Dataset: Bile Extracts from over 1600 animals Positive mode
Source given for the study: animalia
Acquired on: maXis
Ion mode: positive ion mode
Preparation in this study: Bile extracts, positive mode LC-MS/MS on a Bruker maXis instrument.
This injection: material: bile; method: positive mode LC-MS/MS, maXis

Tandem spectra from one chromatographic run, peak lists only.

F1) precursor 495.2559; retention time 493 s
134.9992|4.9%
152.0882|3.7%
158.9608|4.3%
203.1398|3.0%
213.1230|5.8%
214.1126|4.6%
226.9395|4.2%
226.9615|3.5%
237.1461|6.4%
245.1514|3.1%
246.0866|3.2%
263.0948|3.8%
268.3042|6.6%
342.2157|4.2%
343.2292|5.3%
361.2715|11.5%
373.2256|8.9%
383.2198|3.1%
383.2547|10.2%
384.2482|7.3%
385.1712|3.1%
385.2679|100.0%
386.2653|16.0%
387.2907|3.8%
401.2314|3.5%
415.2700|10.6%
416.2703|6.7%
448.2656|4.8%

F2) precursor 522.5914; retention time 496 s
135.0032|7.7%
144.0768|5.2%
184.8860|4.3%
252.8718|5.3%
253.8675|4.6%
266.0724|4.6%
270.3204|7.9%
299.0441|5.1%
522.5959|100.0%

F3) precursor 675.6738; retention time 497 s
95.0930|7.1%
100.0841|6.6%
109.1035|6.9%
111.0851|7.5%
135.1196|14.8%
142.1283|8.4%
184.0748|100.0%
185.0835|10.2%
198.1537|8.2%
199.1819|6.3%
200.9564|30.8%
205.1940|8.7%
212.2028|7.7%
226.2153|8.6%
226.9545|8.8%
233.2327|5.4%
237.2257|7.9%
242.8500|6.5%
268.2639|9.4%
270.9757|6.8%
273.1703|5.4%
282.2783|6.6%
303.2996|10.8%
321.3258|17.3%
337.0956|9.6%
338.2897|12.3%
338.3372|60.2%
339.3503|14.5%

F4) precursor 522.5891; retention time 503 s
132.9909|35.5%
135.0044|43.6%
184.8889|100.0%
190.9235|35.5%
200.9638|51.8%
252.8844|45.7%
270.3048|42.1%

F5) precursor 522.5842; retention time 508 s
135.0050|100.0%
184.8818|77.0%
210.1767|73.5%
244.9143|48.3%
252.8734|85.4%
270.3149|68.5%
299.3548|67.8%

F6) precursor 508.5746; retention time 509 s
182.8988|2.8%
256.2516|2.6%
256.2871|2.8%
284.3330|2.3%
374.2108|2.5%
397.3164|2.7%
508.5804|100.0%

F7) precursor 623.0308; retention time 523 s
216.9260|7.0%
226.9523|6.6%
236.2362|14.3%
245.9460|7.4%
269.9365|5.8%
287.9497|8.6%
289.9404|10.0%
290.9255|9.2%
309.9498|7.2%
329.9563|7.7%
331.9551|14.8%
351.9609|16.5%
352.9536|7.4%
353.9450|6.1%
373.9642|10.3%
393.9702|27.0%
413.9294|6.1%
413.9732|13.4%
415.9705|20.6%
455.9868|22.3%
457.9807|8.6%
475.9965|27.9%
477.9872|33.0%
478.9910|5.9%
540.0040|100.0%
541.0029|9.3%
558.0197|33.0%
623.0325|62.7%

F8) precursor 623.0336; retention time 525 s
158.9673|6.6%
200.9544|6.9%
204.9727|6.2%
206.9716|4.8%
226.9526|12.7%
236.2360|7.3%
287.9464|6.4%
289.9453|9.9%
290.9250|7.6%
311.2860|4.8%
331.9499|15.1%
333.9525|6.2%
349.9660|6.3%
351.9551|5.3%
354.9370|4.9%
373.9679|7.0%
393.9573|26.7%
413.9657|12.7%
415.9729|15.1%
416.9690|7.9%
455.9836|18.6%
457.9893|7.9%
475.9874|21.4%
477.9851|44.5%
540.0043|99.0%
540.9977|16.5%
558.0164|21.6%
623.0314|100.0%

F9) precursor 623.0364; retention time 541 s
158.9692|8.3%
200.9518|7.3%
216.9190|14.7%
226.9527|20.3%
247.9418|6.7%
269.9376|8.5%
287.9369|6.8%
289.9389|8.9%
291.9205|6.4%
331.9581|15.1%
333.9468|10.4%
340.3507|7.1%
351.9598|9.3%
373.9589|6.4%
393.9374|7.3%
393.9730|29.3%
395.9658|8.6%
413.9755|16.3%
415.9701|18.7%
416.9556|6.6%
455.9915|21.8%
457.9823|8.4%
475.9973|20.3%
477.9933|38.4%
540.0070|100.0%
540.9982|8.2%
558.0229|29.5%
623.0336|81.9%

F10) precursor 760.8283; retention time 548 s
95.0833|11.1%
134.0233|6.6%
158.9615|18.1%
172.0539|5.6%
176.0416|5.6%
184.0750|12.3%
200.9548|18.9%
214.0568|5.5%
216.9226|38.7%
218.9195|19.8%
226.9037|10.1%
226.9527|100.0%
270.9793|7.6%
284.8231|8.9%
285.9046|6.0%
294.8670|5.5%
294.9273|7.8%
295.9377|8.5%
320.9556|6.2%
336.9223|11.2%
352.7894|11.0%
352.8866|11.3%
354.8594|7.2%
362.9312|12.4%
388.8497|8.7%
420.8781|6.5%
422.9352|8.4%
472.8846|7.1%

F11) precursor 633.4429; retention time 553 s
121.0671|6.2%
158.9678|51.0%
226.9527|100.0%
233.0810|5.0%
239.1759|5.4%
249.1328|5.5%
294.9432|13.8%
341.2018|7.3%
343.2127|5.4%
353.1971|6.9%
362.9205|4.9%
379.2192|53.6%
380.2268|7.5%
577.3356|5.1%
631.4445|10.1%
631.4781|9.1%
633.4442|49.4%

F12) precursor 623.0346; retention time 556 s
158.9661|37.9%
216.9224|22.0%
226.9485|31.5%
280.9775|6.5%
287.9426|7.6%
289.9389|9.1%
290.9349|7.2%
311.3040|13.0%
329.9472|9.9%
331.9579|17.6%
352.9395|6.5%
353.9434|6.6%
393.9730|25.6%
413.9847|12.2%
415.9733|10.8%
455.9337|8.3%
455.9828|16.5%
457.9671|11.9%
475.9931|38.7%
477.9887|28.5%
539.8981|7.2%
539.9376|16.8%
540.0028|99.2%
541.0013|9.2%
558.0161|41.5%
558.9924|9.3%
621.4541|6.4%
623.0340|100.0%

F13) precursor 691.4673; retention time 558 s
131.0903|6.1%
134.9998|4.4%
157.0296|5.3%
158.9431|4.4%
158.9716|29.4%
180.0664|4.7%
190.9149|4.8%
200.9577|9.4%
210.1323|8.3%
216.9256|39.8%
226.9517|83.4%
351.2291|28.0%
352.2291|9.6%
352.8138|4.8%
352.8894|6.0%
362.9169|4.5%
363.1690|13.2%
363.2280|100.0%
364.1549|4.4%
364.2264|28.0%
411.2507|22.2%
412.1868|4.5%
412.2273|5.9%
476.3124|4.4%
556.9772|4.6%
652.2764|5.3%
688.5429|5.1%
689.5231|8.7%

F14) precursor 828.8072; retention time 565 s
149.0667|4.5%
158.9644|26.8%
184.0725|7.3%
200.9583|12.2%
216.9213|45.1%
218.9196|11.6%
219.9172|4.9%
226.9530|100.0%
227.9485|5.8%
249.0703|4.9%
268.9512|5.0%
270.9730|6.0%
294.9297|7.5%
311.9861|4.7%
344.8652|7.2%
352.8955|12.6%
354.8791|7.0%
354.9681|5.3%
362.9194|6.6%
378.9660|4.8%
391.3537|5.3%
420.8846|14.2%
421.9002|6.0%
422.8709|5.8%
488.8435|4.9%
488.8748|7.6%
530.8406|5.7%
769.7401|4.5%

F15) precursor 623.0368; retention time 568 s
125.9938|9.4%
158.9666|15.0%
200.9610|12.8%
204.9724|9.3%
209.1127|8.6%
216.9223|38.4%
226.9516|57.3%
232.9216|8.5%
267.9407|9.4%
285.8202|11.1%
290.9283|10.3%
309.9483|12.2%
331.9505|18.4%
350.9581|11.2%
351.9606|22.1%
393.9652|17.2%
395.9678|13.7%
415.9647|15.4%
455.9740|12.8%
475.9962|27.3%
477.8826|10.3%
477.9903|28.9%
539.9041|21.8%
540.0076|100.0%
541.0074|13.4%
558.0186|27.3%
559.0184|8.6%
623.0357|78.5%

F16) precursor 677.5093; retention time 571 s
134.0359|4.4%
158.9721|4.4%
185.0951|4.5%
200.9537|100.0%
213.1373|5.4%
226.9534|18.8%
260.9425|5.6%
268.9201|4.4%
268.9445|9.7%
269.9491|5.5%
270.9695|15.2%
311.9300|4.5%
336.9026|4.7%
336.9310|10.7%
340.1469|4.5%
359.8994|4.8%
539.4069|7.3%
547.4854|4.8%
675.5340|12.9%
677.5098|77.0%

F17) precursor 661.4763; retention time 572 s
132.9914|12.4%
135.0063|9.1%
140.0766|4.8%
158.9690|12.9%
193.0533|6.7%
200.9557|4.7%
205.0791|4.7%
218.9287|7.2%
226.9506|11.4%
252.8689|6.1%
270.9689|6.5%
275.1708|4.7%
320.8522|7.2%
346.1989|4.8%
362.9342|4.9%
379.2261|100.0%
380.2254|20.9%
381.2371|5.3%
462.8412|5.2%

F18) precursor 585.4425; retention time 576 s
107.9729|5.0%
158.9648|12.6%
175.0335|5.1%
176.0673|13.7%
186.9732|3.2%
200.9510|5.9%
216.9221|3.1%
226.9550|9.2%
253.8803|3.7%
265.9465|3.0%
331.2135|5.7%
332.2316|2.9%
529.3711|6.1%
530.3766|3.5%
585.4495|100.0%

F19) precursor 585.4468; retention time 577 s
107.9688|9.4%
158.9674|9.6%
175.0759|13.9%
184.8883|6.3%
200.9514|15.4%
216.9267|21.4%
226.9536|23.5%
244.9760|19.8%
248.8855|5.4%
302.2317|5.4%
314.9954|5.6%
315.2071|5.8%
331.2185|15.1%
332.2322|8.5%
511.3834|7.0%
529.3900|10.3%
558.0191|7.8%
582.5786|6.0%
585.4389|100.0%

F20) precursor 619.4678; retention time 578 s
200.9492|13.7%
216.9241|11.9%
226.9475|39.3%
287.9530|11.5%
291.9464|16.5%
315.2234|12.2%
317.2500|13.8%
325.2121|14.4%
327.2311|17.9%
331.9431|14.5%
351.9614|14.6%
352.2306|9.7%
363.2286|16.4%
371.9367|9.9%
393.9708|34.4%
413.9124|10.4%
413.9707|23.9%
415.9502|15.1%
455.9953|16.1%
475.9918|15.3%
477.9925|43.3%
478.9804|11.1%
539.9362|16.0%
540.0084|100.0%
541.0073|15.9%
558.0143|34.9%
617.4724|17.5%
617.5160|12.9%

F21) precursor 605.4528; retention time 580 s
131.0826|6.2%
158.9716|13.7%
200.9542|100.0%
216.9197|15.6%
244.9274|6.5%
270.9622|7.5%
323.1895|15.4%
336.8859|5.5%
336.9306|7.6%
343.2210|5.9%
351.1693|6.3%
364.2275|5.7%
603.4487|10.2%
603.5015|9.4%
605.4460|6.0%

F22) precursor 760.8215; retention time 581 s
135.0237|4.3%
158.9682|27.7%
161.1332|4.5%
200.9524|7.7%
216.8702|6.7%
216.9192|41.2%
217.0810|4.8%
218.9045|6.7%
218.9286|8.0%
226.8952|7.2%
226.9516|100.0%
244.9832|4.9%
252.8679|5.4%
285.0542|4.4%
294.9432|11.8%
336.9390|5.0%
351.2122|4.7%
352.8947|14.1%
353.9210|5.4%
354.8971|9.5%
362.9313|9.6%
388.8480|6.8%
407.9993|4.7%
415.2612|4.3%
556.4543|5.0%
673.4960|4.9%
692.4659|5.2%

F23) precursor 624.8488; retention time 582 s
158.9653|12.1%
176.0702|4.5%
200.9438|4.4%
204.9767|2.2%
216.9238|14.3%
226.9542|19.0%
270.9756|2.3%
289.9514|3.1%
331.9573|3.7%
351.9612|2.3%
393.9658|6.8%
413.9329|2.2%
413.9637|3.8%
415.9565|3.9%
455.9835|5.4%
457.9829|2.2%
475.9812|3.3%
477.9863|8.9%
540.0022|23.8%
540.9732|3.3%
541.0041|4.1%
557.9611|3.3%
558.0237|4.9%
621.4833|2.4%
621.8636|3.3%
622.0290|100.0%
622.5048|2.3%
623.0353|16.5%

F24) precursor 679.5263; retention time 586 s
128.1477|4.3%
132.9911|6.7%
134.9924|8.5%
158.9635|7.8%
175.0371|4.4%
176.0786|6.1%
191.0241|4.2%
200.8981|5.1%
200.9526|82.5%
216.9274|6.3%
226.9494|21.6%
270.9744|27.5%
292.8672|5.0%
336.9305|10.4%
339.1190|4.2%
399.2404|7.1%
407.0132|5.8%
408.0119|6.5%
471.3636|4.3%
552.2808|4.6%
677.4876|7.6%
677.5410|5.9%
679.5242|100.0%

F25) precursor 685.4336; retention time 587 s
226.9543|0.8%
685.4340|100.0%

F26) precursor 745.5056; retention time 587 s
135.0013|6.8%
158.9650|9.1%
162.0532|6.1%
200.9519|100.0%
216.9266|9.4%
226.9250|6.7%
226.9536|13.9%
227.9635|6.1%
269.9952|4.8%
270.9618|11.5%
270.9801|16.8%
294.9318|5.0%
336.9337|10.3%
337.9651|5.0%
344.2356|4.9%
404.9170|5.9%
619.4512|5.1%
685.4034|8.9%
685.4535|11.1%
686.3983|9.3%
686.4418|10.5%

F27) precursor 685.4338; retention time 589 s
685.4335|100.0%

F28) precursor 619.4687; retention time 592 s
119.0922|12.2%
157.0931|12.2%
158.9508|13.6%
168.0196|10.4%
216.9271|11.0%
218.9208|13.0%
226.9477|25.1%
274.9272|12.7%
276.9965|12.0%
289.9447|10.3%
291.9082|11.3%
331.9375|15.3%
332.9304|10.3%
337.2099|25.1%
341.2575|11.3%
351.9617|15.6%
363.2282|100.0%
364.2364|32.6%
393.9694|17.9%
415.9616|13.7%
455.9886|25.1%
475.9955|22.8%
477.9899|21.4%
478.9771|12.0%
540.0005|63.0%
541.0117|10.4%
558.0091|18.9%
617.5057|13.8%

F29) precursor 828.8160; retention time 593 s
158.9649|13.9%
200.9362|6.3%
216.9208|43.7%
218.9234|8.5%
226.9504|100.0%
227.9574|11.7%
238.9389|6.5%
284.8989|5.5%
284.9205|7.4%
294.9108|11.2%
294.9312|13.5%
296.0211|6.1%
336.9299|9.0%
352.7547|9.5%
352.8962|19.1%
354.8953|9.8%
362.9265|15.8%
420.8912|15.1%
422.8676|6.0%
430.9170|8.2%
488.8730|5.8%
683.6017|6.0%

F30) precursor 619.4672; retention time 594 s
126.0030|14.7%
143.0978|12.3%
216.9218|18.4%
218.9251|10.0%
226.9485|9.3%
227.9652|13.2%
236.2252|9.3%
292.9539|9.2%
310.8801|13.4%
325.2016|10.5%
332.2076|11.4%
333.9427|21.4%
338.2333|13.3%
351.9386|11.4%
363.1306|12.3%
363.2292|100.0%
364.2270|26.8%
365.2545|15.0%
393.9724|19.3%
415.9531|12.5%
416.9470|13.1%
457.9673|15.1%
475.9846|31.2%
477.9831|37.8%
539.9937|57.4%
540.0281|54.1%
558.0222|37.8%
617.4772|17.9%

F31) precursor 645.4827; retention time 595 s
104.9965|2.9%
109.1060|2.6%
135.0034|2.9%
143.0899|4.5%
157.1012|3.3%
159.0681|3.0%
159.1281|3.7%
162.0536|2.6%
176.0665|4.6%
200.9578|5.4%
201.9748|2.6%
206.8955|5.3%
211.1591|4.9%
226.9504|4.6%
244.9656|2.7%
244.9906|3.3%
306.8833|2.8%
317.2201|2.7%
351.2170|4.0%
352.2279|2.7%
357.1543|3.5%
363.1298|3.9%
363.1673|12.2%
363.2285|100.0%
364.2338|25.3%
365.2354|3.0%
643.5336|4.3%
645.4850|6.8%

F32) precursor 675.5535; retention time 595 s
95.9559|5.0%
134.9997|11.5%
158.9687|25.0%
200.9536|71.1%
201.9487|5.8%
201.9732|6.2%
226.9514|19.7%
268.9860|5.4%
270.9587|6.4%
270.9860|10.3%
301.2033|6.5%
327.2180|6.7%
336.9032|6.5%
336.9272|11.8%
518.8450|5.4%
675.5524|100.0%

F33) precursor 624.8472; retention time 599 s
158.9662|12.5%
200.9526|4.0%
216.9253|24.5%
218.8969|3.6%
218.9226|8.6%
226.9539|29.5%
227.9560|2.8%
269.9360|3.1%
270.9851|4.4%
294.9313|3.8%
309.9600|3.7%
331.9612|3.1%
340.2400|3.0%
340.3549|3.5%
349.9745|2.7%
393.9701|7.0%
413.9778|2.8%
455.9756|6.7%
476.0007|5.3%
477.9771|6.7%
478.0100|9.3%
539.9506|8.4%
540.0048|14.3%
541.0331|3.0%
558.0061|5.8%
622.0317|100.0%
622.4893|3.1%
623.0416|19.6%

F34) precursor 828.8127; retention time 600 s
107.0715|5.5%
135.0058|8.5%
158.9424|8.3%
158.9663|28.2%
176.0383|4.5%
200.9583|8.3%
216.9202|42.4%
218.9217|16.7%
226.9518|100.0%
227.9398|6.1%
264.2691|6.5%
265.2723|6.2%
270.9658|8.1%
273.0079|4.8%
284.9140|9.0%
294.9315|6.8%
336.9279|5.9%
351.0247|4.6%
352.8144|4.4%
352.8956|19.3%
362.9238|15.5%
420.8861|22.0%
422.8887|6.5%
430.8931|5.5%
486.9834|5.2%
488.8699|7.9%
522.9560|4.5%
559.5294|5.9%

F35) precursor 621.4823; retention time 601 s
135.0017|16.2%
149.1403|14.1%
158.9636|41.8%
182.9716|21.0%
200.9496|13.0%
213.0150|11.6%
216.9170|43.3%
226.9512|41.4%
236.2347|15.0%
237.2467|12.7%
247.9300|14.7%
289.9362|11.8%
312.3297|12.2%
339.2219|19.8%
340.2315|31.4%
363.2334|23.4%
393.9603|34.9%
413.9765|20.7%
415.9582|26.8%
455.9882|13.6%
476.0014|19.3%
477.9781|30.2%
539.9001|12.2%
540.0140|100.0%
540.9889|30.3%
557.9977|43.2%
619.5180|24.8%
621.4796|31.1%

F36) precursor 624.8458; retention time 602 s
134.9741|3.8%
158.9672|16.8%
200.9408|3.6%
204.9773|3.4%
208.9646|2.8%
216.9208|14.2%
218.9227|4.5%
226.9504|26.2%
286.9887|2.5%
288.9421|2.6%
331.9557|3.5%
333.9544|2.5%
339.2184|3.2%
365.2490|3.8%
393.9669|3.3%
413.9792|4.7%
455.9857|4.2%
475.9824|4.2%
477.9833|7.4%
479.0014|2.9%
540.0039|20.9%
541.0089|2.9%
557.9979|2.7%
621.4884|2.9%
621.9039|4.5%
622.0235|100.0%
622.4376|2.6%
623.0296|21.5%

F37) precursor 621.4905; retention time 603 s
158.9604|45.7%
216.9246|46.9%
226.9491|75.6%
236.1997|17.8%
237.2410|17.4%
291.9460|25.2%
292.9285|19.4%
327.2299|15.5%
339.2279|36.4%
340.2340|21.4%
351.9595|35.9%
352.9377|17.1%
354.9486|16.7%
365.1913|17.4%
373.9615|21.3%
393.9435|21.6%
395.9625|37.0%
413.9531|18.7%
413.9744|21.7%
415.9687|31.3%
455.9965|23.0%
475.9297|17.7%
475.9733|31.0%
476.0010|46.1%
477.9837|61.0%
540.0073|100.0%
541.0107|36.4%
558.0307|36.7%

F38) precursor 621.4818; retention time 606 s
134.9866|8.8%
147.0076|10.4%
158.9687|46.4%
200.9319|9.8%
216.9257|42.4%
226.9487|45.9%
270.9785|10.1%
287.9399|11.7%
289.9409|14.4%
311.2970|10.4%
331.9269|11.8%
339.2266|14.2%
353.9446|9.5%
365.2470|14.5%
393.9616|10.3%
413.9781|9.0%
415.9706|14.6%
455.9920|22.9%
457.9915|8.9%
475.8522|9.5%
475.9877|22.2%
477.9826|53.6%
478.9854|9.9%
540.0081|100.0%
541.0242|21.0%
558.0175|33.7%
559.0228|8.5%
601.9976|9.4%

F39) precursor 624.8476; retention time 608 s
158.9676|13.0%
200.9559|9.6%
216.9222|17.9%
218.9201|2.7%
226.9539|35.0%
294.9358|3.0%
333.9471|3.4%
339.2275|3.6%
351.9687|3.1%
352.8999|3.7%
352.9590|3.3%
365.2372|2.8%
393.9567|4.8%
413.9876|4.6%
455.9564|2.9%
475.9955|6.5%
477.9880|10.2%
540.0092|14.4%
557.9760|3.2%
558.0411|2.8%
559.0249|3.9%
621.4502|2.9%
621.8676|3.8%
621.9061|8.6%
622.0324|100.0%
622.4989|4.1%
622.9750|6.3%
623.0343|28.4%

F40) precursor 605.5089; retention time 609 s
135.0053|4.0%
158.9629|4.1%
200.9541|40.6%
226.9491|5.6%
301.0752|3.3%
320.9732|3.1%
353.9495|3.3%
361.1471|3.3%
603.4480|4.4%
603.4862|6.9%
605.5067|100.0%

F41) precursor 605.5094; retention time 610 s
134.9776|3.8%
135.0060|5.6%
200.9454|28.7%
330.9814|5.1%
603.4100|4.0%
605.5085|100.0%

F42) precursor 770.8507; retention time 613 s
158.9657|16.5%
218.9156|2.7%
226.8888|5.6%
226.9526|100.0%
227.9504|2.7%
294.9407|8.0%
362.9280|16.3%
430.9044|7.5%
566.8667|2.2%

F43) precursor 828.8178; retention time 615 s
132.9853|6.8%
135.0125|7.3%
148.1162|5.3%
158.9668|22.9%
200.9542|6.4%
216.9191|30.8%
218.9245|11.6%
226.9530|100.0%
243.9412|6.0%
270.9760|17.3%
280.8949|8.3%
290.9610|5.5%
294.9185|9.0%
339.0123|6.0%
352.8787|17.5%
354.9033|6.4%
362.9283|12.7%
404.9205|7.2%
411.2885|9.0%
420.7968|6.7%
420.8770|28.5%
430.8726|6.6%
430.9109|6.9%
488.8548|6.8%
528.8593|6.4%
553.9100|5.7%
694.5014|6.3%
694.9810|6.6%

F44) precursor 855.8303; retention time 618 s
158.9662|22.1%
174.0562|5.6%
176.0647|6.5%
200.9465|6.6%
216.9247|10.8%
217.0958|5.4%
226.9508|100.0%
243.0344|5.4%
243.9106|6.7%
243.9426|21.4%
284.9209|5.9%
294.9443|8.7%
310.9299|5.3%
310.9839|5.2%
312.0378|5.4%
312.9836|6.1%
313.0380|6.6%
320.8674|5.3%
362.9117|8.5%
378.9100|11.3%
378.9953|5.6%
379.8776|5.9%
416.8577|5.6%
446.9038|8.5%
447.9142|7.5%
512.9731|5.6%
528.8649|5.5%

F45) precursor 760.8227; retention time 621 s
101.0814|4.9%
135.0018|9.1%
158.9647|36.7%
162.0544|5.2%
177.1055|4.6%
200.9520|20.4%
216.9210|61.7%
218.9231|21.2%
226.9124|6.4%
226.9502|100.0%
280.9854|6.2%
282.9693|4.9%
294.9344|5.2%
335.3462|5.8%
336.9260|6.2%
352.8851|10.8%
354.8906|8.5%
362.9024|5.9%
404.0265|4.7%
416.9568|4.6%
420.8915|6.3%
422.0764|5.6%
422.8835|6.7%
430.9067|5.0%
442.9151|5.1%
691.4626|5.2%
692.5272|5.4%
757.5867|6.3%

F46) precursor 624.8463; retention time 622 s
125.9884|3.7%
135.0073|5.3%
158.9667|19.7%
176.0673|2.9%
200.9570|8.1%
216.9218|16.9%
218.9171|7.0%
226.9099|3.6%
226.9545|28.8%
308.9686|3.1%
336.9622|3.3%
353.9548|3.9%
415.9829|3.0%
416.9679|3.1%
455.9944|5.0%
457.0004|3.0%
475.9944|7.7%
477.9202|2.9%
477.9880|10.4%
539.9981|13.7%
541.0002|3.4%
558.0284|10.2%
559.0165|3.3%
621.8603|5.3%
621.9112|6.8%
622.0302|100.0%
622.9385|3.9%
623.0399|18.7%

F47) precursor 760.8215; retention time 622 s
135.0099|4.5%
158.9654|23.3%
176.0652|5.2%
200.9564|15.1%
216.9258|42.6%
218.8906|5.8%
218.9198|11.1%
226.9058|5.8%
226.9515|100.0%
227.9554|9.7%
243.9471|6.4%
257.2131|4.5%
270.9702|7.9%
282.8849|5.0%
285.0967|4.4%
286.9121|4.9%
352.8568|6.7%
352.9013|9.2%
354.8924|7.2%
362.9244|11.9%
375.1763|4.9%
420.8584|8.6%
422.8255|4.3%
430.9054|8.2%
488.8787|4.5%
522.9736|4.7%
691.5289|4.9%

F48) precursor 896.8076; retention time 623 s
158.9753|8.0%
184.0572|6.1%
188.9499|5.7%
216.9201|29.0%
226.9105|5.2%
226.9556|100.0%
268.9375|4.9%
286.9045|4.9%
294.9235|7.9%
294.9499|10.0%
298.0249|4.9%
317.2039|12.3%
352.8780|17.3%
352.8990|21.6%
354.8948|16.1%
362.9300|11.2%
417.9395|5.0%
420.8842|15.1%
421.9066|5.8%
422.8635|14.1%
431.8889|6.8%
461.1732|6.0%
488.8678|5.2%
613.8412|6.8%
615.5176|6.7%
628.4965|5.0%
628.9597|6.0%
713.4474|5.1%

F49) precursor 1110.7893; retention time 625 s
158.9641|10.0%
200.9559|8.0%
211.0104|7.0%
216.9251|6.2%
226.9525|100.0%
243.9376|5.9%
270.9910|9.7%
294.9426|11.5%
324.8853|6.0%
352.8916|6.9%
362.8362|8.2%
362.9206|69.5%
364.9296|6.3%
430.9141|77.3%
431.8911|10.2%
434.0020|7.1%
496.9318|7.1%
498.9106|19.1%
542.2034|7.2%
544.1826|6.1%
554.8862|6.9%
566.8828|34.6%
634.8633|12.0%
702.7650|6.0%
702.8707|10.4%
770.8564|8.7%
814.7824|10.6%
984.9545|6.3%

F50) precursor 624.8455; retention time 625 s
117.0737|3.4%
148.9236|3.4%
158.9684|8.9%
162.0541|2.5%
200.9491|5.4%
216.9179|22.0%
218.9215|15.4%
226.9539|38.7%
269.9396|2.6%
270.9429|3.2%
284.9070|3.3%
331.9591|4.3%
332.9562|2.4%
340.3640|3.1%
351.9554|2.8%
373.9668|3.8%
393.9789|3.8%
455.9850|3.0%
475.9996|6.4%
477.9335|3.0%
477.9865|8.3%
539.9641|5.2%
540.0081|22.0%
541.0132|6.2%
557.9952|4.7%
621.8705|3.3%
622.0274|100.0%
623.0225|17.5%

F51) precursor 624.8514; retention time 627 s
158.9653|18.4%
162.0566|5.1%
168.0087|3.3%
176.0661|3.6%
216.9239|22.3%
218.9050|4.1%
218.9284|4.8%
226.9486|28.7%
248.9931|3.1%
288.9915|3.1%
311.2755|2.8%
331.9520|3.3%
413.9975|2.9%
415.9732|3.8%
475.9820|3.9%
477.9538|3.2%
477.9879|7.5%
478.9737|4.0%
539.9440|4.4%
539.9953|11.4%
541.0155|5.2%
558.0021|7.2%
621.8564|3.9%
621.9404|16.1%
622.0201|100.0%
622.1028|3.2%
622.9201|3.6%
623.0350|26.6%
